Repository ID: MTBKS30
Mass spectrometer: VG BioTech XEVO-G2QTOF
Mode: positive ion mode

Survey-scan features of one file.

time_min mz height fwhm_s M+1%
6.90 433.243 8.1e1 22 -
10.99 97.971 7.9e1 7 -
11.07 97.965 3.7e1 7 -
11.10 141.963 8.3e1 13 -
13.34 97.969 9.0e1 3 -
13.55 141.959 8.0e1 7 -
13.70 97.970 1.1e2 5 -
13.75 97.967 1.7e2 2 -
13.78 97.963 3.4e1 4 -
13.80 141.958 8.3e1 3 -
13.83 97.971 1.2e2 7 -
13.88 97.967 1.2e2 4 -
13.93 141.961 6.7e1 2 -
13.97 97.971 9.0e1 2 -
14.06 97.968 2.0e2 1 -
14.11 97.971 1.1e2 3 -
14.13 141.962 3.2e1 2 -
14.14 141.958 8.1e1 4 -
14.27 97.964 5.8e1 2 -
14.30 141.956 4.1e1 4 -
14.37 141.961 7.2e1 5 -
14.39 97.968 9.2e1 1 -
14.49 141.961 1.1e2 3 -
14.61 141.955 4.6e1 5 -
14.64 141.959 5.1e1 6 -
14.67 97.969 1.5e2 8 -
14.82 141.957 9.5e1 2 -
